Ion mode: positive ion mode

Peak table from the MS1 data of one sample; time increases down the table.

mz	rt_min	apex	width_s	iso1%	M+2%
473.290	2.54	3.4e3	3	-	-
263.138	2.54	5.0e3	2	-	-
130.159	2.55	9.3e3	2	-	-
560.255	2.55	7.1e3	2	79	-
588.781	2.55	6.4e3	2	-	-
820.899	2.55	5.5e3	2	94	-
588.525	2.55	5.4e3	3	82	-
430.173	2.55	4.2e3	2	-	-
589.274	2.55	3.6e3	3	-	-
344.227	2.56	1.6e4	2	14	-
365.156	2.56	5.0e3	2	-	-
464.847	2.56	5.1e3	2	-	-
431.212	2.56	4.0e3	2	-	-
366.165	2.56	3.8e3	1	-	-
396.174	2.56	3.7e3	2	-	-
653.323	2.57	1.9e4	2	33	-
346.140	2.57	7.6e3	2	-	-
239.966	2.57	6.1e3	25	-	-
640.363	2.57	4.7e3	2	-	-
231.098	2.57	4.5e3	3	-	-
580.804	2.57	4.2e3	2	-	-
481.224	2.57	3.7e3	3	43	-
463.909	2.57	1.5e4	2	78	-
637.310	2.57	3.3e3	3	86	-
372.221	2.58	6.3e3	4	45	-
543.966	2.58	4.9e3	2	88	-
695.362	2.58	4.9e3	2	59	-
546.525	2.58	4.1e3	2	79	-
400.243	2.58	3.8e3	2	-	-
532.988	2.58	3.2e3	2	-	-
526.046	2.58	2.1e4	2	59	-
358.199	2.58	1.3e4	2	-	-
450.761	2.58	1.3e4	2	46	-
578.796	2.58	8.4e3	3	58	-
526.797	2.58	7.2e3	2	-	-
421.244	2.58	6.5e3	2	-	-
701.056	2.58	5.9e3	2	109	-
546.775	2.58	5.2e3	2	-	-
398.851	2.58	4.0e3	3	59	-
231.910	2.58	4.0e3	3	-	-
535.779	2.58	3.5e3	2	-	-
472.289	2.59	1.4e4	3	54	-
421.037	2.59	5.1e3	2	-	-
527.043	2.59	4.2e3	2	-	-
139.018	2.59	8.8e3	129	-	-
345.200	2.59	5.7e3	2	39	-
467.252	2.59	3.3e3	3	68	-
627.833	2.60	1.0e4	2	73	-
753.396	2.60	4.9e3	2	-	-
660.487	2.60	4.9e3	2	-	-
753.186	2.60	4.2e3	2	-	-
554.286	2.60	3.9e3	2	-	-
660.774	2.60	1.6e4	3	-	-
660.921	2.60	1.4e4	2	-	-
770.735	2.60	1.4e4	2	-	-
770.566	2.60	1.1e4	2	87	-
661.059	2.60	1.1e4	2	-	-
627.995	2.60	7.9e3	3	62	-
578.302	2.60	7.3e3	3	-	-
661.202	2.60	6.1e3	2	-	-
621.452	2.60	5.9e3	2	-	-
770.401	2.60	5.5e3	3	58	-
679.208	2.60	5.2e3	2	-	-
771.236	2.60	5.2e3	3	-	-
538.426	2.60	5.1e3	2	-	-
679.067	2.60	5.0e3	2	-	-
621.195	2.60	5.0e3	2	60	-
538.284	2.60	4.7e3	3	-	-
538.569	2.60	4.4e3	3	-	-
924.679	2.60	4.4e3	2	-	-
678.928	2.60	4.3e3	2	-	-
792.079	2.60	4.0e3	2	-	-
627.658	2.60	4.0e3	3	-	-
792.244	2.60	3.6e3	2	-	-
924.474	2.60	3.3e3	2	-	-
827.751	2.60	3.3e3	2	84	-
710.078	2.61	1.7e4	2	-	-
709.937	2.61	1.5e4	2	-	-
710.220	2.61	1.3e4	2	-	-
709.795	2.61	1.3e4	2	-	-
660.629	2.61	1.1e4	3	-	-
827.920	2.61	8.1e3	2	135	-
710.368	2.61	7.7e3	3	-	-
314.806	2.61	7.6e3	3	50	-
828.421	2.61	7.3e3	2	-	-
621.320	2.61	7.0e3	2	-	-
578.430	2.61	6.8e3	2	-	-
578.183	2.61	5.7e3	2	44	-
578.558	2.61	5.7e3	2	-	-
818.411	2.61	4.7e3	1	95	-
709.654	2.61	4.7e3	3	46	-
924.878	2.61	4.5e3	2	-	-
539.323	2.61	4.2e3	3	-	-
710.516	2.61	4.0e3	3	-	-
679.354	2.61	4.0e3	2	-	-
671.065	2.61	3.9e3	2	-	-
782.573	2.61	3.9e3	2	-	-
661.343	2.61	3.7e3	3	-	-
782.741	2.61	3.5e3	2	-	-
382.880	2.61	3.5e3	2	-	-
